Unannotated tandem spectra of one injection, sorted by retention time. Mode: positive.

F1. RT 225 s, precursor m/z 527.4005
Mass | Int.
57.078 | 3
59.067 | 4
73.067 | 3
85.101 | 3
87.048 | 1
89.062 | 10
133.088 | 8
177.111 | 12
195.037 | 4
199.125 | 1
221.131 | 5
221.149 | 5
259.019 | 5
274.978 | 3
327.972 | 3
328.207 | 7
333.153 | 3
495.360 | 2
518.894 | 46
527.403 | 100

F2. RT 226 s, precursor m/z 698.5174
Mass | Int.
145.098 | 1
155.105 | 1
171.101 | 5
227.127 | 16
227.155 | 1
265.265 | 1
339.290 | 2
381.230 | 5
381.248 | 1
399.210 | 1
399.238 | 37
435.349 | 2
491.366 | 12
493.383 | 18
493.407 | 6
504.459 | 3
509.384 | 32
558.237 | 1
638.270 | 2
663.487 | 52
681.479 | 4
681.509 | 4
698.517 | 100

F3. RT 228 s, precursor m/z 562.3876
Mass | Int.
347.349 | 2
421.365 | 33
421.390 | 4
544.377 | 3
562.383 | 100

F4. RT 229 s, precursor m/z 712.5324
Mass | Int.
59.063 | 2
81.072 | 1
135.064 | 2
195.035 | 3
267.157 | 14
312.151 | 1
421.243 | 3
421.267 | 3
439.245 | 3
439.265 | 13
439.293 | 2
467.373 | 38
518.361 | 3
523.390 | 21
523.406 | 7
532.297 | 3
538.330 | 4
539.024 | 7
608.155 | 2
621.400 | 2
650.308 | 3
652.255 | 2
677.492 | 28
695.508 | 6
712.536 | 100

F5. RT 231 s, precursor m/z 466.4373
Mass | Int.
59.062 | 50
133.101 | 19
191.188 | 11
195.037 | 6
199.198 | 17
200.183 | 23
294.318 | 21
294.345 | 7
312.329 | 15
398.254 | 33
406.315 | 8
406.330 | 25
408.338 | 25
413.369 | 17
448.308 | 26
448.327 | 35
449.094 | 9
466.439 | 100

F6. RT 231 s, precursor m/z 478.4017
Mass | Int.
59.062 | 3
86.099 | 3
123.115 | 4
124.122 | 1
125.001 | 6
143.120 | 1
184.069 | 6
195.032 | 2
281.051 | 3
311.967 | 3
339.304 | 1
355.073 | 2
358.298 | 2
358.321 | 1
371.103 | 1
376.305 | 1
405.358 | 8
418.312 | 5
418.366 | 1
435.433 | 2
443.344 | 5
443.361 | 2
478.401 | 100

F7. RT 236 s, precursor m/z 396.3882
Mass | Int.
57.072 | 2
59.064 | 52
60.067 | 5
69.068 | 1
71.089 | 9
81.069 | 2
101.062 | 17
101.080 | 5
113.135 | 2
121.030 | 14
149.021 | 100
249.077 | 8
261.147 | 20
336.325 | 22
358.312 | 13
379.211 | 23
379.304 | 23
379.321 | 7

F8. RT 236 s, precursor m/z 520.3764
Mass | Int.
81.074 | 1
348.365 | 27
349.346 | 1
366.372 | 17
446.334 | 5
446.388 | 3
461.888 | 1
467.217 | 1
502.360 | 20
503.299 | 4
503.384 | 4
520.371 | 100

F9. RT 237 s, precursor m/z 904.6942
Mass | Int.
516.471 | 2
603.531 | 3
604.532 | 2
605.543 | 2
887.637 | 8
887.687 | 7
901.777 | 4
904.694 | 100

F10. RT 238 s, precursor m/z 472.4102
Mass | Int.
59.064 | 100
59.071 | 52
61.018 | 5
111.094 | 26
149.028 | 8
195.037 | 61
196.038 | 9
305.967 | 43
329.969 | 23
367.990 | 36
411.971 | 13
437.361 | 39
455.265 | 13
455.384 | 53

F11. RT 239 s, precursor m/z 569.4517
Mass | Int.
59.063 | 25
109.101 | 1
195.042 | 20
272.962 | 5
352.230 | 2
375.291 | 3
421.021 | 5
448.989 | 11
449.008 | 5
449.196 | 5
509.016 | 22
509.258 | 2
509.289 | 4
551.462 | 8
552.458 | 6
569.446 | 100

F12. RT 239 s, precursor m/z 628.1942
Mass | Int.
73.049 | 3
149.045 | 1
207.033 | 4
223.064 | 24
225.043 | 2
241.074 | 3
266.999 | 16
268.977 | 2
281.052 | 20
285.011 | 5
297.083 | 8
299.063 | 3
341.018 | 16
355.070 | 95
359.028 | 3
371.101 | 100
389.112 | 2
429.089 | 16
445.121 | 27
593.158 | 7
611.163 | 4
628.193 | 52

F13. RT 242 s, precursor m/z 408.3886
Mass | Int.
57.070 | 5
71.086 | 4
113.137 | 2
121.030 | 2
136.971 | 5
149.023 | 100
150.138 | 2
167.038 | 12
195.127 | 7
279.159 | 4
279.175 | 4
320.293 | 9
373.305 | 8
391.283 | 37
391.327 | 5
391.353 | 2
391.368 | 13
408.387 | 40

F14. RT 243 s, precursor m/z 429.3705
Mass | Int.
59.062 | 32
73.045 | 4
195.035 | 26
329.017 | 4
341.015 | 4
371.043 | 12
371.060 | 26
429.368 | 100

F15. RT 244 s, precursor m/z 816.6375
Mass | Int.
133.100 | 1
177.109 | 3
297.358 | 2
439.261 | 1
631.555 | 4
657.510 | 5
798.485 | 5
799.597 | 13
816.636 | 100

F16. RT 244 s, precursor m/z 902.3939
Mass | Int.
571.164 | 1
649.211 | 5
689.242 | 6
729.274 | 2
767.289 | 14
807.320 | 11
882.525 | 3
885.365 | 100
886.620 | 1
886.892 | 2
887.060 | 1
887.316 | 5
887.548 | 1
887.770 | 1
902.391 | 10

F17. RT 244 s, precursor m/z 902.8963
Mass | Int.
571.163 | 1
649.210 | 4
689.241 | 5
729.273 | 1
767.289 | 12
768.291 | 2
807.320 | 9
808.323 | 2
882.522 | 1
885.364 | 100
886.369 | 38
902.896 | 2

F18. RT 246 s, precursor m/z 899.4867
Mass | Int.
885.342 | 2
891.380 | 100
894.398 | 2

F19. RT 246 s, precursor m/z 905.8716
Mass | Int.
650.216 | 1
651.217 | 1
652.217 | 1
691.247 | 2
767.290 | 2
768.292 | 2
769.301 | 3
770.301 | 6
808.324 | 2
809.330 | 2
810.333 | 5
885.367 | 23
886.373 | 32
887.377 | 14
888.380 | 100
889.380 | 2
902.397 | 1
903.406 | 1
905.879 | 10

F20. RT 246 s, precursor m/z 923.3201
Mass | Int.
59.062 | 1
649.207 | 1
689.242 | 1
742.606 | 1
767.272 | 1
767.304 | 2
768.302 | 2
807.324 | 1
885.366 | 37
886.375 | 19
902.394 | 6
903.385 | 1
903.405 | 2
907.357 | 4
923.323 | 100

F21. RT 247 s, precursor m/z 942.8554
Mass | Int.
59.064 | 3
499.827 | 2
552.415 | 10
689.228 | 5
767.295 | 2
807.286 | 3
885.311 | 3
885.371 | 39
886.377 | 4
904.344 | 100
904.840 | 6
925.558 | 2
934.337 | 7
942.866 | 45

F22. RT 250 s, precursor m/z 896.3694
Mass | Int.
209.124 | 3
504.468 | 9
505.462 | 17
530.422 | 18
723.011 | 13
767.272 | 8
767.288 | 3
769.290 | 8
772.146 | 3
807.330 | 5
834.317 | 8
836.328 | 8
885.322 | 6
885.369 | 100
886.370 | 17
887.344 | 23
887.404 | 3
889.370 | 9
890.376 | 52
891.409 | 6
896.363 | 69

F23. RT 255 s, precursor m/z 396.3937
Mass | Int.
59.063 | 42
71.091 | 14
101.061 | 15
113.134 | 2
119.065 | 2
121.027 | 9
149.025 | 100
187.917 | 11
249.073 | 6
261.154 | 10
308.305 | 14
319.305 | 7
379.211 | 44
379.231 | 8
379.298 | 12
379.363 | 27
396.400 | 12

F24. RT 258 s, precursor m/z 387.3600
Mass | Int.
59.062 | 8
85.072 | 5
97.066 | 10
109.098 | 16
121.104 | 6
133.100 | 9
193.020 | 14
195.035 | 60
219.204 | 7
283.005 | 42
327.085 | 55
327.103 | 27
369.349 | 100
370.124 | 58

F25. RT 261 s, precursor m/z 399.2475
Mass | Int.
59.062 | 10
81.073 | 2
128.956 | 9
199.070 | 33
214.952 | 16
217.012 | 6
256.973 | 12
292.992 | 6
299.161 | 49
338.963 | 70
338.992 | 21
356.975 | 18
362.293 | 18
399.246 | 100

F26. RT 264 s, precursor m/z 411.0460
Mass | Int.
217.017 | 100
235.028 | 3
322.309 | 9
393.380 | 6
411.042 | 26

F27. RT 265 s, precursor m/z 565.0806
Mass | Int.
67.056 | 1
116.969 | 6
159.020 | 2
195.036 | 29
226.907 | 1
268.953 | 5
286.968 | 4
310.993 | 7
329.007 | 21
333.961 | 2
353.043 | 5
371.054 | 100
423.383 | 10
460.800 | 2
546.410 | 4
547.399 | 4
565.083 | 17

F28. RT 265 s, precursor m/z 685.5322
Mass | Int.
59.062 | 13
341.043 | 4
355.067 | 1
430.082 | 1
491.372 | 3
491.456 | 100
491.489 | 3
503.457 | 8
513.354 | 5
513.364 | 4
623.296 | 3
685.536 | 73

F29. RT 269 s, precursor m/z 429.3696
Mass | Int.
59.060 | 1
59.065 | 2
81.078 | 3
116.969 | 4
195.027 | 1
195.037 | 5
253.194 | 2
306.940 | 14
329.012 | 2
371.052 | 4
371.064 | 6
411.351 | 5
429.374 | 100

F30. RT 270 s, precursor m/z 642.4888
Mass | Int.
123.116 | 1
195.036 | 5
369.218 | 13
369.240 | 16
383.241 | 22
389.062 | 13
430.231 | 7
453.367 | 55
467.367 | 56
492.322 | 2
642.491 | 100

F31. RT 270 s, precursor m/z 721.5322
Mass | Int.
59.066 | 5
384.327 | 7
503.460 | 15
617.305 | 14
647.435 | 6
659.255 | 10
659.280 | 10
661.362 | 3
661.388 | 10
661.443 | 13
721.534 | 100

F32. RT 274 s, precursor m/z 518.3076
Mass | Int.
81.069 | 2
123.119 | 4
124.123 | 2
180.979 | 19
198.990 | 3
338.332 | 2
359.180 | 4
360.323 | 100
361.317 | 6
444.380 | 13
445.389 | 19
458.303 | 11
518.308 | 68

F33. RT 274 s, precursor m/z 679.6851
Mass | Int.
100.078 | 2
109.105 | 2
114.090 | 2
121.102 | 2
124.115 | 2
143.122 | 2
156.137 | 2
195.030 | 1
254.250 | 2
304.302 | 5
322.315 | 9
323.323 | 11
324.327 | 5
325.319 | 2
338.337 | 27
339.345 | 57
339.383 | 3
340.348 | 100
341.097 | 19
341.351 | 65
341.377 | 6
342.091 | 7
342.104 | 1
342.355 | 21
517.478 | 4
661.480 | 1
662.462 | 3
679.686 | 87

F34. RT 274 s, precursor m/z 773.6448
Mass | Int.
184.073 | 4
376.291 | 12
394.295 | 5
435.324 | 2
436.307 | 100
454.317 | 4
773.640 | 65

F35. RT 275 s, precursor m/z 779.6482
Mass | Int.
104.994 | 9
184.070 | 3
263.254 | 3
326.264 | 4
326.305 | 1
339.339 | 2
360.323 | 100
381.906 | 3
441.306 | 4
441.988 | 4
442.326 | 87
460.328 | 2
519.472 | 5
519.505 | 5
578.463 | 3
638.466 | 4
681.533 | 20
681.557 | 7
699.587 | 7
761.488 | 13
762.518 | 13

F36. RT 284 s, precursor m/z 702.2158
Mass | Int.
73.048 | 1
149.047 | 2
207.036 | 2
223.062 | 12
266.996 | 6
267.006 | 4
268.974 | 1
281.049 | 16
285.018 | 2
297.083 | 12
299.065 | 6
324.983 | 2
341.015 | 23
355.070 | 63
359.033 | 4
369.232 | 2
371.101 | 52
389.105 | 2
410.863 | 1
429.087 | 35
445.117 | 49
515.819 | 2
519.140 | 3
651.147 | 6
667.163 | 9
667.193 | 8
685.177 | 2
702.211 | 100

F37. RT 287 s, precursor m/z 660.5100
Mass | Int.
125.002 | 2
184.074 | 100
467.375 | 2
625.473 | 3
660.509 | 47

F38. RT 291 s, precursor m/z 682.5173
Mass | Int.
109.103 | 1
146.982 | 2
155.104 | 3
155.115 | 1
265.251 | 3
383.241 | 32
409.256 | 4
493.391 | 74
519.480 | 4
664.488 | 2
682.516 | 100

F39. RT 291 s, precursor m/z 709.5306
Mass | Int.
356.077 | 1
376.316 | 2
377.109 | 1
436.086 | 1
442.368 | 1
513.804 | 3
515.455 | 100
517.459 | 1
709.534 | 9

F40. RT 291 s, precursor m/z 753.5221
Mass | Int.
59.066 | 4
69.045 | 2
184.072 | 9
195.036 | 16
237.081 | 28
444.382 | 3
517.473 | 100
559.481 | 4
753.517 | 71

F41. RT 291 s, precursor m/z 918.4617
Mass | Int.
253.089 | 3
503.186 | 91
521.181 | 2
831.421 | 45
831.450 | 7
901.412 | 51
901.457 | 10
918.455 | 100

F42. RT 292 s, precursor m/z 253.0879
Mass | Int.
59.063 | 48
88.936 | 2
92.933 | 1
114.951 | 4
116.968 | 88
118.983 | 2
134.979 | 6
152.989 | 3
195.036 | 100
236.180 | 1
253.089 | 12

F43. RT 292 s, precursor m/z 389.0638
Mass | Int.
116.968 | 30
134.978 | 5
152.989 | 2
195.036 | 100
263.020 | 2
302.975 | 1
329.002 | 2
353.046 | 1
371.053 | 21
389.064 | 6

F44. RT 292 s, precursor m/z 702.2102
Mass | Int.
73.049 | 2
147.063 | 1
149.046 | 2
167.057 | 1
207.030 | 2
223.063 | 14
225.040 | 2
266.999 | 8
281.051 | 17
285.012 | 4
297.082 | 9
299.060 | 5
315.091 | 2
339.042 | 1
341.017 | 25
355.067 | 63
359.029 | 4
371.102 | 52
415.033 | 1
429.087 | 43
445.120 | 38
463.115 | 1
503.106 | 3
519.139 | 3
667.173 | 10
667.201 | 1
685.176 | 4
702.207 | 100

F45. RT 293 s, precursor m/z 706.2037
Mass | Int.
73.047 | 4
184.074 | 18
224.065 | 5
268.990 | 17
283.040 | 17
283.057 | 6
286.002 | 6
299.083 | 4
301.065 | 6
342.010 | 9
355.068 | 8
356.067 | 5
356.081 | 10
357.072 | 64
358.068 | 34
359.065 | 29
371.102 | 26
373.101 | 42
374.096 | 33
431.061 | 32
432.085 | 7
433.078 | 38
447.112 | 35
448.113 | 32
449.097 | 11
449.125 | 14
671.149 | 9
706.206 | 100

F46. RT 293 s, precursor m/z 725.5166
Mass | Int.
59.065 | 1
123.117 | 1
458.396 | 1
458.406 | 1
531.486 | 100
531.896 | 1
542.428 | 1
549.297 | 1
577.259 | 2
643.293 | 2
666.410 | 3

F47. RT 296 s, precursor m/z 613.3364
Mass | Int.
116.968 | 15
152.989 | 3
184.071 | 5
195.037 | 100
428.873 | 5
472.052 | 2
509.033 | 14
553.179 | 3
613.328 | 12
613.341 | 12

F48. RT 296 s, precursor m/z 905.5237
Mass | Int.
195.034 | 7
195.053 | 2
208.001 | 1
371.049 | 5
389.062 | 9
444.385 | 3
517.472 | 100
711.496 | 33
888.377 | 2
905.512 | 19

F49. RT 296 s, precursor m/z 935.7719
Mass | Int.
444.372 | 4
515.452 | 3
517.472 | 100
547.516 | 1
901.561 | 3
935.761 | 12

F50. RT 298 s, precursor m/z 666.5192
Mass | Int.
59.065 | 2
184.073 | 34
339.292 | 2
367.203 | 4
367.219 | 9
369.227 | 3
504.463 | 4
525.498 | 10
590.464 | 4
598.076 | 3
608.463 | 100
631.464 | 6
631.488 | 11
649.472 | 32

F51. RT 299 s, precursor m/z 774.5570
Mass | Int.
184.071 | 10
185.076 | 1
264.261 | 1
339.293 | 2
384.259 | 1
580.443 | 35
580.489 | 1
589.557 | 2
594.561 | 1
612.206 | 1
633.519 | 1
659.621 | 2
692.526 | 1
714.474 | 1
715.432 | 1
756.536 | 6
774.560 | 100

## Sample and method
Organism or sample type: Mus musculus
Material: Sciatic Nerve
Method: positive ion mode
Genotype: db/db diabetic
Health: diabetic
Project: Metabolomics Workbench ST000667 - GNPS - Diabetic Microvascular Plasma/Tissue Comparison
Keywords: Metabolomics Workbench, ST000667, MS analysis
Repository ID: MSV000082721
